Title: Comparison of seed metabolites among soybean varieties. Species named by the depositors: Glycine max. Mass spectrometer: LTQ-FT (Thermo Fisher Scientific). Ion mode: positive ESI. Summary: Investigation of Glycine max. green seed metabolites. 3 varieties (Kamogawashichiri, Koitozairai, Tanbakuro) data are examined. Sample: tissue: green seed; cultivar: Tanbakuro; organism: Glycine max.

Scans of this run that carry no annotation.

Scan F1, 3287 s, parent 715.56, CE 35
mz,intensity
516.46,2
534.38,19
535.49,6
552.11,4
573.49,5
575.52,2
696.40,100
697.44,33

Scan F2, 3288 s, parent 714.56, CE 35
mz,intensity
516.52,2
534.42,16
552.04,2
573.46,1
600.72,1
601.60,2
696.43,100
697.52,3

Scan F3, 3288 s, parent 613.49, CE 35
mz,intensity
335.23,18
489.56,11
503.35,24
504.47,11
521.48,43
522.39,10
539.50,22
540.52,11
595.54,100
596.52,31

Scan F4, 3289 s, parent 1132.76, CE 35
mz,intensity
665.47,2
1043.45,2
1083.68,1
1101.46,100
1102.41,3

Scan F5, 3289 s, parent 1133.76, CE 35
mz,intensity
665.44,2
666.37,1
1043.61,2
1044.55,1
1083.70,1
1101.54,100
1102.51,42

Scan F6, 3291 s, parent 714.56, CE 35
mz,intensity
516.61,3
534.41,23
551.64,1
552.31,1
573.41,2
600.54,1
601.54,2
696.43,100
697.59,3

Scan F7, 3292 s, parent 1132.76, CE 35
mz,intensity
665.33,1
1043.59,4
1083.66,2
1101.42,100
1102.52,2

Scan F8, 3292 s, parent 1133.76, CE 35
mz,intensity
665.47,2
666.42,1
893.21,1
1043.49,4
1044.39,2
1084.48,1
1101.49,100
1102.53,42

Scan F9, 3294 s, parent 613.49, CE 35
mz,intensity
335.40,10
337.29,8
489.57,12
503.44,18
521.55,38
522.60,15
539.45,21
540.63,9
595.52,100
596.48,32

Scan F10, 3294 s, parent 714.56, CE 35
mz,intensity
516.49,2
534.44,18
552.13,2
573.58,2
600.59,2
601.73,2
696.40,100
697.32,4

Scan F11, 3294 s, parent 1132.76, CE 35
mz,intensity
665.36,3
892.42,2
1043.29,3
1083.55,2
1101.50,100
1102.46,2

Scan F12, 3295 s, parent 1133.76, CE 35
mz,intensity
665.44,2
666.62,1
1043.49,2
1044.62,2
1083.66,2
1100.98,6
1101.58,100
1102.54,49

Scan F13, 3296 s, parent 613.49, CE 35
mz,intensity
337.20,17
503.37,19
517.54,12
521.50,44
522.64,13
529.55,14
539.46,25
543.52,15
595.52,100
596.44,26

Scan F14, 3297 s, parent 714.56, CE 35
mz,intensity
516.65,2
534.47,20
573.52,2
599.52,1
600.73,1
601.62,3
696.39,100
697.36,4

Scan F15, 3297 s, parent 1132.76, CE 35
mz,intensity
665.30,4
1043.46,4
1083.58,1
1101.48,100

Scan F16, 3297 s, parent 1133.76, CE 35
mz,intensity
665.44,2
892.32,2
1043.44,2
1044.54,2
1083.46,2
1101.51,100
1102.51,44

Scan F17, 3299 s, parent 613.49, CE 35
mz,intensity
335.42,13
337.36,12
489.50,9
503.54,22
504.47,8
521.49,40
522.55,13
539.50,29
595.42,100
596.49,30

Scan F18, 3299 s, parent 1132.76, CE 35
mz,intensity
665.47,2
892.44,1
1043.47,3
1083.60,1
1101.51,100
1102.40,2

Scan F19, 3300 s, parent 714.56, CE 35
mz,intensity
516.63,4
534.42,21
552.17,3
573.40,1
599.68,1
600.67,2
601.53,2
696.42,100
697.42,4

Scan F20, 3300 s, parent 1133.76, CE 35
mz,intensity
665.38,2
892.43,2
1043.47,3
1044.41,2
1083.57,2
1101.50,100
1102.55,48

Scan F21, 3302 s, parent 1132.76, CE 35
mz,intensity
665.29,2
892.27,1
1043.55,4
1083.36,2
1101.50,100
1102.55,2

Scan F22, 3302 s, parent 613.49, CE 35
mz,intensity
335.27,13
489.38,13
503.51,16
521.52,43
522.60,15
539.54,30
540.62,15
577.72,11
595.56,100
596.55,31

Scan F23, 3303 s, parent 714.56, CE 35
mz,intensity
516.53,2
534.39,22
552.23,3
573.61,2
600.49,1
601.42,2
696.33,100
697.35,4

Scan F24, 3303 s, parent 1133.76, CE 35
mz,intensity
665.39,2
892.50,1
1043.45,3
1101.46,100
1102.47,47

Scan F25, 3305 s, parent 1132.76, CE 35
mz,intensity
665.40,3
892.42,2
1043.59,4
1083.58,1
1101.47,100
1102.46,2

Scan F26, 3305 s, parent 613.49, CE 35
mz,intensity
335.24,12
449.34,14
503.50,32
521.47,60
539.50,24
540.52,14
543.59,10
557.61,10
595.50,100
596.57,28

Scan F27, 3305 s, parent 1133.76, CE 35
mz,intensity
665.50,2
892.56,1
1043.56,4
1044.66,2
1084.06,1
1101.50,100
1102.52,42

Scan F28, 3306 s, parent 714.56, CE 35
mz,intensity
516.68,2
534.47,22
551.93,2
573.34,3
599.37,1
600.47,2
601.62,2
696.36,100
697.37,5

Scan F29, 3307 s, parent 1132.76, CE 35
mz,intensity
665.52,3
892.28,1
1043.42,3
1083.73,2
1101.47,100
1102.46,2

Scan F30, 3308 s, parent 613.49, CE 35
mz,intensity
335.35,15
337.44,13
449.40,10
503.44,18
521.46,39
522.58,10
539.48,23
557.53,10
595.53,100
596.58,30

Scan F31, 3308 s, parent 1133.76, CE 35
mz,intensity
665.46,2
1043.44,4
1044.52,2
1084.90,1
1101.48,100
1102.57,51

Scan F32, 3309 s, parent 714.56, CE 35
mz,intensity
516.57,2
534.47,19
552.07,2
573.53,3
599.34,1
600.40,1
601.51,4
696.41,100
697.43,5

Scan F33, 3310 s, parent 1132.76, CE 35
mz,intensity
665.36,4
859.53,1
892.16,2
1043.53,5
1083.76,1
1101.50,100
1102.40,2

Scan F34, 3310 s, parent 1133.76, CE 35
mz,intensity
665.36,3
666.31,1
892.83,1
1043.40,3
1044.47,2
1084.58,2
1101.54,100
1102.63,52

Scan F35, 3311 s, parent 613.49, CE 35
mz,intensity
333.40,12
335.42,23
337.32,16
391.47,12
503.52,24
521.55,50
522.61,19
539.51,39
595.51,100
596.50,48

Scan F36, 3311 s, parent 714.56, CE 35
mz,intensity
516.53,2
534.36,22
552.15,3
573.51,4
599.51,3
600.57,3
601.68,4
695.75,5
696.43,100
697.43,7

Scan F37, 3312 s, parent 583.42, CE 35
mz,intensity
197.22,20
221.27,20
365.44,23
385.40,44
391.27,19
415.31,25
477.27,21
491.44,22
507.44,19
565.52,100

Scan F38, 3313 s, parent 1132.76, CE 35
mz,intensity
665.42,4
859.58,1
892.46,2
1043.38,3
1083.71,3
1101.50,100
1102.54,1

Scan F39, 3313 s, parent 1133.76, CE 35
mz,intensity
665.42,4
892.21,1
1043.42,2
1044.48,3
1101.46,100
1102.50,51

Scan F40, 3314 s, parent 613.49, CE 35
mz,intensity
335.36,16
337.44,18
489.29,14
503.52,27
521.54,59
522.61,17
539.55,39
543.41,17
595.54,100
596.63,42

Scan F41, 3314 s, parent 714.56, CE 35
mz,intensity
516.60,2
534.36,15
551.99,3
573.62,4
599.07,3
599.81,3
600.64,3
601.58,4
696.37,100
697.57,11

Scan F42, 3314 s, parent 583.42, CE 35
mz,intensity
221.20,31
235.35,23
247.22,23
299.33,29
359.43,23
377.30,24
385.44,66
491.34,64
565.40,100
566.45,37

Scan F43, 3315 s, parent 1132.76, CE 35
mz,intensity
665.35,3
892.57,2
1043.60,4
1083.60,1
1101.47,100
1102.53,1

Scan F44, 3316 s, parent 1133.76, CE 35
mz,intensity
665.32,2
666.48,1
892.56,1
1043.46,3
1044.46,2
1101.46,100
1102.49,43

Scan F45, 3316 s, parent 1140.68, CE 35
mz,intensity
914.67,3
1010.59,5
1053.59,5
1081.65,100
1082.72,63
1083.75,27
1084.75,7
1121.70,39
1122.76,21
1123.79,11

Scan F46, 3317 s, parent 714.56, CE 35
mz,intensity
516.42,2
534.44,20
573.39,2
574.50,2
599.41,8
600.49,5
601.52,5
602.50,2
696.38,100
697.45,8

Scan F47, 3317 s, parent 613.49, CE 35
mz,intensity
335.34,12
337.31,14
399.47,11
503.50,14
521.51,46
539.53,16
557.64,14
577.45,12
595.51,100
596.73,16

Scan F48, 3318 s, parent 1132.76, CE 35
mz,intensity
665.38,3
1043.52,3
1084.00,1
1101.51,100
1102.51,3

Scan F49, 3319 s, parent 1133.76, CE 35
mz,intensity
665.39,3
892.43,1
1043.57,5
1044.64,2
1084.79,1
1101.52,100
1102.50,54

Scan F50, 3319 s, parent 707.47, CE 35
mz,intensity
315.45,2
317.27,2
536.89,1
539.85,1
577.71,2
578.62,1
595.53,100
596.66,24
613.96,1
675.42,1

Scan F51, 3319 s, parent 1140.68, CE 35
mz,intensity
1010.62,5
1053.69,4
1081.69,100
1082.73,48
1083.72,21
1084.77,6
1121.68,43
1122.67,20
1123.73,7
1124.68,3

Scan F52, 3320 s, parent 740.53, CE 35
mz,intensity
306.39,65
317.16,7
337.38,29
595.45,100
596.50,37
597.48,43
598.54,11
599.48,10
629.32,10
707.22,7

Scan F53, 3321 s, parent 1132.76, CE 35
mz,intensity
665.38,2
892.30,1
1043.63,4
1083.56,3
1101.45,100
1102.70,2

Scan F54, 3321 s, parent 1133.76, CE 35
mz,intensity
665.41,2
666.42,1
892.45,1
1043.52,3
1044.41,2
1084.66,1
1101.49,100
1102.57,51

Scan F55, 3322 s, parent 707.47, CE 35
mz,intensity
315.35,1
317.29,5
521.52,1
539.66,1
577.71,3
595.54,100
596.62,20

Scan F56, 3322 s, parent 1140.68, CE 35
mz,intensity
1010.73,7
1011.80,3
1053.75,4
1081.67,100
1082.70,56
1083.71,29
1084.73,6
1121.69,43
1122.66,26
1123.78,9

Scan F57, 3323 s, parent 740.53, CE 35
mz,intensity
261.20,3
306.33,65
317.43,9
337.34,32
595.41,100
596.53,40
597.49,40
598.58,18
599.37,7
722.14,11

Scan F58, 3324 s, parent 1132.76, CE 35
mz,intensity
665.47,4
892.52,2
1043.47,4
1083.61,1
1101.50,100
1102.69,1

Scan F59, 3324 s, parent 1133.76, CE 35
mz,intensity
665.23,2
892.46,1
1043.43,2
1044.62,2
1083.68,1
1101.52,100
1102.55,39

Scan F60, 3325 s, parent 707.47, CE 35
mz,intensity
317.52,4
335.23,2
522.45,2
539.53,2
577.60,2
595.42,100
596.51,21
613.80,2
688.40,2
689.70,1

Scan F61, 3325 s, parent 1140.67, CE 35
mz,intensity
1010.53,3
1053.52,4
1054.61,3
1081.65,100
1082.66,52
1083.66,23
1084.78,7
1121.64,38
1122.73,21
1123.74,9

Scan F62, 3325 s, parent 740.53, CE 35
mz,intensity
306.35,71
317.21,11
337.37,31
595.39,100
596.45,31
597.48,48
598.47,20
599.49,9
626.50,5
627.41,6

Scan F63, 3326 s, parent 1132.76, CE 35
mz,intensity
665.36,4
1043.41,6
1083.64,2
1101.46,100
1102.51,3

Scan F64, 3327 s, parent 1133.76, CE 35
mz,intensity
665.34,1
892.40,1
893.36,1
1043.49,2
1044.48,2
1101.51,100
1102.59,49

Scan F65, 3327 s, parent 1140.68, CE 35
mz,intensity
1010.73,5
1053.78,4
1081.70,100
1082.71,61
1083.70,25
1084.73,6
1111.76,2
1121.74,41
1122.72,23
1123.72,10

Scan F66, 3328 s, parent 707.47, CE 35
mz,intensity
317.27,4
488.57,1
539.34,1
577.66,2
595.54,100
596.64,18
689.15,2

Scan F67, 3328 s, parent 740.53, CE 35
mz,intensity
306.46,64
337.49,20
595.50,100
596.55,32
597.51,43
598.49,21
599.46,7
629.03,4
707.60,6
722.14,11

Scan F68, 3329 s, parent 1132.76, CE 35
mz,intensity
665.38,3
892.56,2
1043.45,4
1083.79,1
1101.47,100
1102.48,2

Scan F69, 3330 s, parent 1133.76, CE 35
mz,intensity
665.41,3
892.33,2
1043.48,4
1044.58,3
1100.91,5
1101.54,100
1102.63,48

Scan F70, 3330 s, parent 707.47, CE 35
mz,intensity
317.33,6
380.23,1
407.50,1
419.24,1
461.23,1
577.75,1
595.53,100
596.63,20
613.85,2
689.57,3

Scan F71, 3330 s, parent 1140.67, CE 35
mz,intensity
1010.73,4
1053.68,3
1081.73,100
1082.73,48
1083.71,24
1084.79,5
1121.09,3
1121.77,30
1122.72,21
1123.82,9

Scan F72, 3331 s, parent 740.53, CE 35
mz,intensity
306.38,82
317.29,8
337.39,31
595.43,100
596.45,45
597.53,53
598.57,14
599.43,11
627.53,9
721.86,9

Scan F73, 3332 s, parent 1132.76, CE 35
mz,intensity
665.29,2
892.48,3
1043.61,3
1083.64,2
1101.51,100
1102.73,1

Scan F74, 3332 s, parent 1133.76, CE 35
mz,intensity
665.52,2
1043.43,4
1044.52,2
1101.49,100
1102.52,40

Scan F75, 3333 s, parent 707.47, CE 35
mz,intensity
317.53,2
335.46,2
440.75,1
535.45,1
540.56,1
595.51,100
596.53,22

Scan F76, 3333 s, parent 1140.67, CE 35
mz,intensity
1010.87,4
1053.82,4
1081.64,100
1082.66,54
1083.72,22
1084.89,4
1111.71,4
1121.71,44
1122.68,22
1123.70,8

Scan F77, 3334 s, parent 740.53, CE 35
mz,intensity
306.36,53
335.48,4
337.37,19
595.38,100
596.48,42
597.56,40
598.52,15
599.47,4
707.57,4
722.17,5

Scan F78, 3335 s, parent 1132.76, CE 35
mz,intensity
665.42,2
892.41,2
1043.50,4
1083.69,1
1101.47,100
1102.53,1

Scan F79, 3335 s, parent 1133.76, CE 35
mz,intensity
665.33,2
892.57,1
893.43,1
1043.41,3
1044.53,1
1101.48,100
1102.51,45

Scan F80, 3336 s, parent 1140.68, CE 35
mz,intensity
1010.67,4
1053.70,3
1081.63,100
1082.63,59
1083.65,23
1084.73,5
1121.69,36
1122.67,24
1123.59,7
1124.76,3

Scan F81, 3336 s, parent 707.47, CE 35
mz,intensity
315.35,1
317.31,4
497.56,1
501.46,1
521.69,2
539.49,1
577.50,3
595.51,100
596.63,22
689.46,2

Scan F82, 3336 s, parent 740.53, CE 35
mz,intensity
306.38,82
336.66,5
337.43,23
595.48,100
596.48,42
597.45,48
598.46,18
627.65,6
707.32,5
722.11,8

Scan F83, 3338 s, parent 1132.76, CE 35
mz,intensity
665.50,3
892.40,2
1043.53,4
1083.89,2
1100.97,5
1101.58,100
1102.51,2

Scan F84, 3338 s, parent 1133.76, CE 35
mz,intensity
665.43,3
892.59,1
1043.60,3
1044.43,2
1084.60,1
1100.90,5
1101.52,100
1102.60,43

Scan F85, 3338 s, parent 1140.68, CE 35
mz,intensity
1010.63,4
1011.87,3
1053.68,3
1081.66,100
1082.72,56
1083.71,23
1084.75,6
1121.70,39
1122.73,24
1123.65,8

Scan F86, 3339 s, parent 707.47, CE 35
mz,intensity
317.34,5
503.57,1
521.55,2
539.46,2
559.59,2
577.64,1
595.51,100
596.49,27
613.75,2
689.52,4

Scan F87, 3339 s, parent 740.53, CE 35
mz,intensity
306.34,88
337.39,28
595.49,100
596.52,59
597.46,56
598.47,20
599.57,7
627.56,9
707.23,10
721.73,8

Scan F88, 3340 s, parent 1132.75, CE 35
mz,intensity
665.31,5
892.46,2
1043.40,3
1101.53,100
1102.49,2

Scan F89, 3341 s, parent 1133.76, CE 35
mz,intensity
665.40,1
666.45,1
1043.45,3
1044.53,2
1083.66,1
1101.50,100
1102.54,43

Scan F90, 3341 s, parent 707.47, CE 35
mz,intensity
317.38,4
335.37,3
447.30,1
453.41,1
497.65,1
521.46,1
595.50,100
596.60,21
688.28,2
689.73,3

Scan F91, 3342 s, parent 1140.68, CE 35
mz,intensity
1010.61,5
1053.68,3
1081.69,100
1082.67,49
1083.67,21
1084.74,5
1111.72,3
1121.70,30
1122.69,24
1123.71,9

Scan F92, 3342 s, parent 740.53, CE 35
mz,intensity
306.37,80
337.40,28
385.55,4
595.48,100
596.51,48
597.54,49
598.51,23
599.52,7
707.32,8
721.90,13

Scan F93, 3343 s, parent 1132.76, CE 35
mz,intensity
665.44,2
892.53,1
1043.34,3
1083.67,2
1101.47,100
1102.50,1

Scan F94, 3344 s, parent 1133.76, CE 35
mz,intensity
665.45,2
1043.43,3
1044.51,2
1083.72,1
1084.73,1
1101.52,100
1102.48,39

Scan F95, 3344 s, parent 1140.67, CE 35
mz,intensity
1010.64,4
1053.72,5
1054.70,4
1081.66,100
1082.74,56
1083.73,23
1084.81,5
1121.69,40
1122.74,27
1123.77,9

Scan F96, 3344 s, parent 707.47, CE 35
mz,intensity
235.20,1
317.32,4
485.69,1
559.81,1
577.52,3
593.92,1
595.54,100
596.69,22
613.49,2
689.26,2

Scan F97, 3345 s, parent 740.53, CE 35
mz,intensity
306.37,88
317.17,5
337.30,35
595.50,100
596.51,42
597.49,53
598.61,15
599.66,7
627.49,8
722.13,6

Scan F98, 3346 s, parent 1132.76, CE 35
mz,intensity
665.34,4
892.44,2
1043.39,3
1083.73,2
1101.41,100
1102.53,3

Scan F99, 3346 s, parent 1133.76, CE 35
mz,intensity
665.37,2
892.72,1
1043.50,2
1084.73,2
1101.53,100
1102.55,45

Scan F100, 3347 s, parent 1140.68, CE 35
mz,intensity
1010.77,3
1081.69,100
1082.70,53
1083.64,17
1084.80,6
1111.68,4
1112.81,3
1121.72,34
1122.67,25
1123.72,8

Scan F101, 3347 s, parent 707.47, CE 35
mz,intensity
317.46,4
335.27,3
421.47,2
521.61,2
577.57,1
595.49,100
596.56,26
613.54,2
614.67,2
689.05,1

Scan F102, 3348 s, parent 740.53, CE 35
mz,intensity
306.42,76
317.44,5
337.43,44
595.51,100
596.53,43
597.54,64
598.53,24
599.61,8
627.47,7
722.16,5

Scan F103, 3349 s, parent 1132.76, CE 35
mz,intensity
665.41,4
1043.38,3
1083.65,1
1101.46,100
1102.56,2

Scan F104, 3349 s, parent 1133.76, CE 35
mz,intensity
665.50,2
892.30,2
1043.43,2
1044.60,2
1083.79,2
1101.51,100
1102.46,47

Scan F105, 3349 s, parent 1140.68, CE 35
mz,intensity
1010.62,3
1053.69,3
1081.67,100
1082.68,53
1083.62,23
1084.67,7
1111.61,4
1121.72,39
1122.70,19
1123.65,11

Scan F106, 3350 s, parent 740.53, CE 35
mz,intensity
306.40,77
317.29,5
337.46,28
595.46,100
596.45,40
597.51,54
598.61,23
599.59,12
627.36,13
707.36,9

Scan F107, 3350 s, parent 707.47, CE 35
mz,intensity
317.38,3
521.55,2
539.50,2
559.68,2
577.58,2
595.51,100
596.55,21
613.62,3
614.50,2
689.14,2

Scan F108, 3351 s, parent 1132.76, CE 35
mz,intensity
665.49,4
892.59,1
1043.51,3
1083.73,1
1101.48,100
1102.52,2

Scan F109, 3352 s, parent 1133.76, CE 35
mz,intensity
665.36,2
666.42,1
892.70,1
1043.48,4
1044.55,2
1101.52,100
1102.51,40

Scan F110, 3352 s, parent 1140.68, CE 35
mz,intensity
914.65,2
1010.63,4
1081.67,100
1082.64,44
1083.71,15
1084.77,5
1111.78,3
1121.70,35
1122.67,17
1123.72,7

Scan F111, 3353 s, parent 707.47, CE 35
mz,intensity
243.37,1
317.39,3
489.34,1
539.90,2
577.59,1
595.49,100
596.48,23
613.52,2
687.35,1

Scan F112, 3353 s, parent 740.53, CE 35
mz,intensity
306.40,74
337.22,25
595.52,100
596.52,36
597.49,63
598.54,14
599.55,10
627.56,9
707.58,5
722.42,5

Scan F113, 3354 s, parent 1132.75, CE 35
mz,intensity
665.22,2
892.62,2
1043.45,3
1083.72,2
1101.49,100
1102.66,2

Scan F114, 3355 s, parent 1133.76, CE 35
mz,intensity
665.37,2
666.34,1
892.46,2
1043.38,2
1044.51,2
1083.90,2
1101.48,100
1102.53,53

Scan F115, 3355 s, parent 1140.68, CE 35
mz,intensity
1010.67,5
1011.90,3
1053.65,4
1081.71,100
1082.71,60
1083.66,27
1084.69,7
1121.76,40
1122.73,25
1123.77,7

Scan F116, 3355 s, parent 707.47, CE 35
mz,intensity
315.26,2
317.55,5
383.56,1
539.56,2
577.59,3
595.49,100
596.58,22
675.30,3
688.62,1
689.38,3

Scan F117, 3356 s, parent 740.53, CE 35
mz,intensity
306.35,58
317.29,9
337.31,28
595.56,100
596.51,41
597.50,61
598.56,21
599.46,6
627.50,6
722.22,8

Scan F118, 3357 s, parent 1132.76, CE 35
mz,intensity
665.55,3
892.29,1
1043.56,3
1083.71,2
1101.50,100
1102.29,2
